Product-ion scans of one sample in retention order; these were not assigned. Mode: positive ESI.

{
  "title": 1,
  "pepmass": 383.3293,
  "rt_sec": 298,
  "peak_mz": [301.1422, 352.2304, 352.3602, 383.3317],
  "I": [100, 5, 11, 31]
}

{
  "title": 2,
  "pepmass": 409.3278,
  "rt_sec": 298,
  "peak_mz": [149.0236, 150.0273, 301.1416, 352.3568, 383.3311, 392.2946, 409.3300],
  "I": [12, 6, 100, 11, 47, 4, 11]
}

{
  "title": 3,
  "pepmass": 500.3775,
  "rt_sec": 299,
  "peak_mz": [59.0508, 149.0223, 150.0266, 175.1316, 233.1710, 251.0506, 301.1419, 352.2274, 352.2724, 352.3537, 363.1749, 383.3318, 392.2884, 409.2299, 409.3408, 475.2887, 483.3438, 483.3649, 492.3271, 492.3716, 492.3943, 500.3819],
  "I": [7, 13, 7, 9, 5, 7, 100, 6, 4, 13, 10, 52, 10, 9, 5, 5, 11, 7, 6, 5, 11, 33]
}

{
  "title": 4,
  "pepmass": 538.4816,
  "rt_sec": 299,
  "peak_mz": [59.0626, 144.1016, 149.0282, 175.1351, 280.1629, 291.2203, 301.1388, 352.2276, 352.3557, 363.1700, 383.3300, 392.2999, 409.2566, 409.3312, 419.2405, 475.3035, 475.3271, 483.3470, 492.3948, 492.4162, 500.3828, 538.4831],
  "I": [5, 5, 7, 11, 5, 8, 99, 9, 17, 9, 50, 6, 5, 6, 12, 6, 4, 33, 10, 6, 54, 100]
}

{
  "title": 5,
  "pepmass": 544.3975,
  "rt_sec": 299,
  "peak_mz": [291.2299, 301.1409, 352.3720, 383.3323, 419.2589, 483.3526, 492.3181, 492.3718, 500.3748, 500.4002, 538.4845, 544.4022],
  "I": [4, 51, 6, 32, 4, 15, 5, 7, 16, 15, 100, 55]
}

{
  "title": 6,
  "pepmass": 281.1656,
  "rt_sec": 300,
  "peak_mz": [121.0301, 122.0322, 149.0225, 150.0256, 151.0269, 207.0894, 281.1663],
  "I": [6, 6, 57, 75, 100, 9, 5]
}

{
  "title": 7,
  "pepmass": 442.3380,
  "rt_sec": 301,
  "peak_mz": [301.1438, 395.2603, 412.2936, 413.2660, 415.2726, 415.3563, 425.3071, 425.3242, 440.2849, 440.3202, 442.3368],
  "I": [6, 7, 6, 100, 10, 7, 5, 6, 12, 10, 13]
}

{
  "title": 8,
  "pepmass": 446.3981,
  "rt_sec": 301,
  "peak_mz": [139.0742, 140.0753, 165.0914, 175.1325, 290.2875, 301.1398, 308.3043, 395.2682, 412.2846, 413.2679, 415.2120, 415.2762, 415.3682, 425.3136, 428.3844, 429.3683, 440.2849, 440.3145, 440.3761, 442.3269, 442.3461],
  "I": [7, 4, 24, 5, 4, 4, 6, 7, 6, 100, 4, 12, 5, 20, 21, 5, 10, 9, 4, 7, 9]
}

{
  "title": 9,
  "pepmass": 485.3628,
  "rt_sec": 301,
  "peak_mz": [139.0746, 165.0906, 175.1299, 205.1200, 290.2891, 301.1426, 308.3050, 395.2668, 410.3587, 412.2914, 413.2657, 415.2855, 415.3593, 425.3041, 428.3897, 429.3802, 440.2750, 440.3179, 442.3371, 442.3651, 446.3734, 485.3595],
  "I": [9, 37, 6, 7, 6, 9, 9, 7, 4, 9, 100, 4, 6, 21, 38, 7, 14, 18, 11, 8, 62, 60]
}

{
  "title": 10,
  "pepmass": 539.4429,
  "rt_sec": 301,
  "peak_mz": [149.0932, 165.0929, 191.1056, 206.1149, 208.1345, 232.1363, 233.1686, 252.1220, 307.3044, 308.3096, 412.2775, 413.2680, 425.3078, 428.3855, 440.2943, 442.3367, 442.3959, 446.3594, 446.3762, 485.2962, 485.3581, 522.4241],
  "I": [6, 13, 10, 7, 5, 5, 6, 5, 6, 7, 8, 83, 17, 35, 17, 31, 6, 13, 28, 7, 100, 19]
}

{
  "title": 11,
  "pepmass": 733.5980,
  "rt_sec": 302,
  "peak_mz": [184.0723, 514.4602, 638.4539, 675.5446, 697.5282, 733.5989],
  "I": [28, 17, 22, 100, 33, 15]
}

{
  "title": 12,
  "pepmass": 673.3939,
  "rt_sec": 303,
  "peak_mz": [184.0730, 445.3677, 590.4541, 608.4638],
  "I": [18, 14, 4, 100]
}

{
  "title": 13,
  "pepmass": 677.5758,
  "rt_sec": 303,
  "peak_mz": [184.0727, 185.0758, 186.0766, 608.4675],
  "I": [100, 36, 16, 30]
}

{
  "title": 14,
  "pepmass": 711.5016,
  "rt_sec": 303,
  "peak_mz": [184.0727, 185.0757, 186.0764, 677.5528, 711.4935],
  "I": [37, 12, 5, 100, 17]
}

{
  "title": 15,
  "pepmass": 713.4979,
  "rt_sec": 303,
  "peak_mz": [184.0730, 185.0765, 654.4279, 677.5532, 711.5001, 713.5021],
  "I": [16, 4, 9, 100, 24, 55]
}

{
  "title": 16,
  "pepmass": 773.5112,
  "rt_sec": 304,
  "peak_mz": [184.0733, 654.4298, 677.5529, 711.5002, 713.5029, 728.5252, 752.5248, 773.5166],
  "I": [35, 8, 28, 9, 29, 54, 100, 69]
}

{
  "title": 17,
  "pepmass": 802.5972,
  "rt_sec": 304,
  "peak_mz": [184.0724, 677.5514, 713.5042, 728.5192, 752.5260, 773.5151, 784.5871, 802.5959],
  "I": [41, 15, 15, 34, 65, 73, 100, 79]
}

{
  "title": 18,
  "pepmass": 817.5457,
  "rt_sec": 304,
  "peak_mz": [184.0722, 219.1730, 677.5453, 688.3932, 713.4984, 728.5224, 744.4594, 752.5182, 773.5181, 784.5855, 802.5949, 817.5496],
  "I": [26, 8, 7, 12, 8, 16, 5, 33, 32, 100, 65, 36]
}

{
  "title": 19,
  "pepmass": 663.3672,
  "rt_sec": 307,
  "peak_mz": [59.0621, 177.0906, 411.3610, 419.3537, 429.3741, 461.2694, 461.3376, 461.3988, 495.2672, 663.3705],
  "I": [23, 4, 4, 5, 25, 9, 6, 82, 4, 100]
}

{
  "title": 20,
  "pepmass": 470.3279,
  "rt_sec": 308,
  "peak_mz": [149.0219, 175.1312, 340.3581, 433.3315, 453.3091, 470.3304],
  "I": [10, 4, 100, 22, 12, 29]
}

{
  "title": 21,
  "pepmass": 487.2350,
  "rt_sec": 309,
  "peak_mz": [147.0198, 221.1312, 233.1816, 337.2260, 340.3591, 357.3849, 417.1565, 433.3336, 435.3939, 445.3789, 453.2133, 453.3039, 453.4235, 467.3007, 467.3287, 467.4174, 470.2335, 470.3353, 484.2722, 484.2975, 484.3465, 487.2340],
  "I": [5, 5, 6, 5, 100, 6, 32, 26, 7, 6, 5, 28, 12, 5, 23, 5, 6, 63, 5, 10, 79, 21]
}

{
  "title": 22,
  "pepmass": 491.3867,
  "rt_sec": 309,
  "peak_mz": [59.0625, 165.0335, 209.0723, 305.0287, 337.2096, 340.3582, 361.0951, 362.1898, 417.1555, 417.1828, 433.3172, 433.3431, 435.3611, 453.3104, 467.3208, 467.4303, 470.3311, 484.3044, 484.3556, 487.2460, 487.2898, 487.3958],
  "I": [88, 26, 8, 13, 7, 100, 16, 7, 83, 17, 9, 16, 11, 42, 35, 13, 80, 21, 96, 50, 16, 28]
}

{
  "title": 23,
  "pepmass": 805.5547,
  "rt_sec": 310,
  "peak_mz": [184.0751, 340.3582, 413.2659, 414.2668, 417.1592, 470.3272, 470.3727, 484.3503, 487.2414, 487.4077, 491.3817, 491.4113, 540.4749, 664.4704, 723.5454, 746.5070, 787.5993, 805.5497],
  "I": [5, 7, 3, 4, 7, 5, 3, 6, 4, 3, 6, 5, 9, 16, 64, 3, 9, 100]
}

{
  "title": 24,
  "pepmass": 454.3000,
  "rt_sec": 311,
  "peak_mz": [101.0596, 159.0647, 170.0864, 175.1329, 180.9767, 198.9925, 203.1249, 217.1456, 231.1606, 301.1370, 405.2961, 409.2872, 413.2674, 423.2632, 440.2176, 440.2801, 440.3084, 440.3934, 454.2993],
  "I": [11, 6, 4, 8, 5, 8, 12, 7, 11, 6, 6, 6, 100, 8, 8, 43, 89, 6, 84]
}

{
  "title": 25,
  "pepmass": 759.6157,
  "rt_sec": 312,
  "peak_mz": [184.0725, 540.4762, 664.4687, 701.5587, 723.5420, 759.6101],
  "I": [24, 8, 10, 100, 15, 18]
}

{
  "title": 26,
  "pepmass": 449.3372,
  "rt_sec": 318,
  "peak_mz": [59.0628, 367.2720, 384.3419, 449.3418],
  "I": [100, 15, 8, 25]
}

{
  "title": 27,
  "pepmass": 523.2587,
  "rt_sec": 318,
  "peak_mz": [131.0832, 132.1365, 159.0200, 159.0792, 175.1306, 367.2668, 384.2639, 384.2933, 384.3367, 449.3395, 523.2523],
  "I": [6, 4, 4, 34, 6, 44, 5, 10, 23, 100, 15]
}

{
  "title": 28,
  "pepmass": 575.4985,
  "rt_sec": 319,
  "peak_mz": [131.0803, 149.0237, 150.0257, 159.0229, 159.0795, 205.0878, 206.0913, 215.0831, 279.1588, 280.1658, 302.1369, 367.2681, 367.2851, 384.2964, 384.3421, 449.3385, 449.4016, 523.2679, 523.3302, 523.3492, 523.4017, 575.5062],
  "I": [4, 18, 9, 11, 51, 8, 8, 13, 11, 15, 7, 33, 8, 18, 18, 100, 8, 90, 13, 10, 5, 44]
}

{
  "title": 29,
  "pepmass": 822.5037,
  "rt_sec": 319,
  "peak_mz": [184.0733, 217.1597, 219.1745, 260.1658, 346.1761, 449.3384, 523.2630, 564.3442, 575.5010, 586.3308, 632.3353, 688.4016, 782.5136, 817.5532, 822.5133],
  "I": [4, 2, 13, 1, 3, 2, 2, 13, 2, 2, 8, 4, 4, 22, 100]
}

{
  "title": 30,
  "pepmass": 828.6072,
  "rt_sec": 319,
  "peak_mz": [184.0726, 810.6014, 817.5509, 822.5124],
  "I": [28, 50, 8, 100]
}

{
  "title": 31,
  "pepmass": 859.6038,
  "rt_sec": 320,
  "peak_mz": [59.0625, 810.6002, 822.5146, 828.5703],
  "I": [6, 45, 31, 100]
}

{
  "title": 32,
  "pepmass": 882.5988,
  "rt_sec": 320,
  "peak_mz": [413.2704, 800.5322, 810.5992, 822.5013, 822.5580, 828.5667, 858.5002, 858.5789, 859.4691, 859.5848, 882.5929],
  "I": [4, 7, 23, 12, 4, 47, 6, 60, 4, 68, 100]
}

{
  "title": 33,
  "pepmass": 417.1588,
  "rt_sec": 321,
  "peak_mz": [57.0691, 143.0645, 147.0174, 147.1154, 223.0588, 229.0039, 335.1727, 400.3525, 417.1640],
  "I": [9, 4, 12, 22, 20, 17, 6, 10, 100]
}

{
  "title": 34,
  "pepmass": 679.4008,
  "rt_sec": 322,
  "peak_mz": [59.0620, 184.0717, 621.3502, 653.4442, 670.4692, 679.3914],
  "I": [8, 5, 14, 100, 43, 83]
}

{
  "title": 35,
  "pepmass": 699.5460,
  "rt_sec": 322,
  "peak_mz": [516.4750, 621.3493, 640.4766, 653.4421, 670.4713, 679.3863, 679.5643, 699.5402],
  "I": [4, 7, 11, 46, 16, 100, 13, 47]
}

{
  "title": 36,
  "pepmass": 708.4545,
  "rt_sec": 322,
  "peak_mz": [88.1115, 516.4783, 621.3552, 640.4706, 653.4440, 670.4734, 679.3879, 679.5699, 699.5394],
  "I": [5, 15, 11, 22, 37, 18, 78, 12, 100]
}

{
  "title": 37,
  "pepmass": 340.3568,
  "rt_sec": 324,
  "peak_mz": [57.0738, 59.0520, 131.0681, 172.1727, 175.1301, 189.1037, 189.1202, 203.1363, 263.1852, 279.1695, 279.1801, 289.1992, 307.1770, 307.2163, 307.2343, 323.2156, 324.2064, 324.2238, 324.2405, 324.2579, 324.3271, 340.3601],
  "I": [3, 5, 7, 3, 5, 2, 2, 5, 4, 4, 4, 11, 4, 9, 3, 8, 13, 2, 3, 2, 20, 100]
}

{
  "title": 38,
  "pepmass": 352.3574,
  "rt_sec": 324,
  "peak_mz": [74.0983, 115.0783, 307.2099, 324.2329, 324.3297, 335.2155, 340.3582, 352.3567],
  "I": [12, 4, 6, 6, 12, 5, 95, 100]
}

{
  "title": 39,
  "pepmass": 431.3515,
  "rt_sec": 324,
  "peak_mz": [151.0730, 165.0895, 166.0942, 167.0695, 167.0966, 324.3271, 340.3567, 352.2301, 352.3566],
  "I": [5, 10, 11, 12, 5, 7, 42, 9, 100]
}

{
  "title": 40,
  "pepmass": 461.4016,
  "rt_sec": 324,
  "peak_mz": [165.0893, 166.0933, 167.0690, 340.3579, 352.3581, 429.3782, 431.2648, 431.3651, 461.3968],
  "I": [10, 6, 8, 22, 54, 5, 6, 100, 7]
}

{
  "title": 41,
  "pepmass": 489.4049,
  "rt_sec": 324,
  "peak_mz": [59.0631, 165.0925, 166.0939, 167.0683, 177.0905, 324.3307, 340.3581, 352.2339, 352.3602, 429.3778, 431.3729, 461.3924, 461.4190, 489.4049],
  "I": [16, 6, 6, 6, 7, 6, 26, 8, 48, 6, 100, 14, 4, 16]
}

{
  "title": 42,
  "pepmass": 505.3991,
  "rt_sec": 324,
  "peak_mz": [59.0619, 165.0961, 177.0930, 324.2350, 340.3599, 352.3612, 413.3627, 429.3799, 431.2432, 431.3735, 461.3985, 489.3002, 489.4010],
  "I": [45, 5, 7, 5, 16, 48, 5, 7, 8, 100, 18, 5, 34]
}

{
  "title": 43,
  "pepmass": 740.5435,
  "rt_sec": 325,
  "peak_mz": [184.0720, 352.3591, 431.3726, 489.3960, 505.3990, 653.4328, 704.5002, 704.5345],
  "I": [52, 7, 12, 5, 8, 5, 28, 100]
}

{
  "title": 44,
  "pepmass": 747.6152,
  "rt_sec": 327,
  "peak_mz": [184.0734, 301.1415, 689.5623, 730.5439, 747.6065],
  "I": [67, 5, 13, 100, 16]
}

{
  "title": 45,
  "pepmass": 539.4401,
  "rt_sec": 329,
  "peak_mz": [59.0624, 139.0759, 165.0917, 203.1277, 204.1281, 205.1239, 289.2938, 307.2981, 401.3479, 417.3738, 428.3815, 429.3744, 445.2291, 445.2719, 445.3694, 522.4015, 539.4445],
  "I": [11, 5, 6, 7, 4, 4, 5, 8, 5, 6, 14, 100, 4, 5, 83, 4, 13]
}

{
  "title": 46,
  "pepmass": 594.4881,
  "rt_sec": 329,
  "peak_mz": [104.1068, 124.9990, 184.0726, 289.2924, 307.2997, 399.3698, 417.3770, 427.3646, 428.3799, 429.3761, 445.2930, 445.3706, 522.4081, 539.4408, 539.4849, 594.4874],
  "I": [2, 1, 4, 1, 1, 1, 1, 1, 2, 13, 1, 11, 2, 3, 1, 100]
}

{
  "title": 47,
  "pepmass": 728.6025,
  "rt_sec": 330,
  "peak_mz": [184.0730, 185.0763, 557.3973, 594.4889, 616.1797, 616.4756],
  "I": [100, 15, 5, 54, 5, 17]
}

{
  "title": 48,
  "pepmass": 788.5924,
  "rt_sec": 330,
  "peak_mz": [184.0735, 728.5828, 730.5427, 788.5973],
  "I": [17, 13, 100, 25]
}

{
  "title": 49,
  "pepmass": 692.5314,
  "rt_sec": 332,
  "peak_mz": [184.0725, 203.1272, 301.1419, 302.1454, 315.2518, 413.2684, 414.2729, 427.3775, 510.3585, 510.4124, 510.4657, 692.5275],
  "I": [41, 10, 7, 5, 3, 13, 16, 10, 2, 2, 12, 100]
}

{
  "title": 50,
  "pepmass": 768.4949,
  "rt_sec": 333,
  "peak_mz": [184.0717, 569.4499, 693.4410, 719.5734, 752.5222],
  "I": [6, 15, 19, 5, 100]
}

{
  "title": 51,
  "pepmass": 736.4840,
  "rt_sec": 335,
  "peak_mz": [184.0723, 715.5792],
  "I": [31, 100]
}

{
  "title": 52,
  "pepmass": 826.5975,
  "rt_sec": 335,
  "peak_mz": [184.0724, 621.4888, 643.4681, 715.5777, 736.5376, 762.5635, 767.4688, 768.5601, 808.5889],
  "I": [40, 9, 17, 35, 9, 85, 18, 5, 100]
}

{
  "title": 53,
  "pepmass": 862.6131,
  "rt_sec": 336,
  "peak_mz": [184.0723, 643.4729, 762.5626, 767.4645, 804.5562, 808.5883, 826.5687, 862.6067],
  "I": [13, 10, 11, 10, 35, 45, 100, 20]
}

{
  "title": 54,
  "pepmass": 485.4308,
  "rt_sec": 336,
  "peak_mz": [59.0625, 101.0581, 485.4283],
  "I": [100, 5, 12]
}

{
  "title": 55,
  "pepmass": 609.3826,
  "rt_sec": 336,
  "peak_mz": [59.0623, 327.0793, 383.1410, 439.2043, 485.4339, 495.2675, 551.3289, 609.3820],
  "I": [27, 19, 31, 78, 5, 48, 85, 100]
}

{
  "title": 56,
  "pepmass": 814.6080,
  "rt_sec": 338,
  "peak_mz": [184.0736, 756.5560, 806.5161, 814.6090],
  "I": [16, 100, 73, 29]
}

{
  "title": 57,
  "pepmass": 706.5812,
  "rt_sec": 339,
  "peak_mz": [165.0889, 177.0903, 184.0737, 185.0777, 186.0757, 191.1453, 205.1198, 233.1550, 331.2668, 373.3051, 401.3804, 411.3689, 427.3733, 429.3735, 471.3917, 489.3946, 531.4089, 706.5851],
  "I": [3, 8, 37, 13, 15, 3, 3, 4, 4, 3, 4, 3, 3, 46, 3, 64, 17, 100]
}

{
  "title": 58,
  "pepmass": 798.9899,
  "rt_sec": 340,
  "peak_mz": [184.0728, 219.1745, 573.4890, 595.4714, 719.4658, 778.5404, 784.5732],
  "I": [8, 38, 4, 17, 19, 100, 59]
}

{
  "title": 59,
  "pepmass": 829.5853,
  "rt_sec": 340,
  "peak_mz": [184.0721, 719.4656, 778.5362, 784.5763, 822.4866, 829.5737],
  "I": [4, 5, 31, 15, 100, 45]
}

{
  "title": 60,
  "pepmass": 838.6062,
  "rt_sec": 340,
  "peak_mz": [184.0732, 778.5386, 780.5565, 822.4862, 829.5748, 838.6113],
  "I": [15, 7, 100, 25, 19, 26]
}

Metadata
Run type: pooled QC
Method: QTOF positive mode
Project: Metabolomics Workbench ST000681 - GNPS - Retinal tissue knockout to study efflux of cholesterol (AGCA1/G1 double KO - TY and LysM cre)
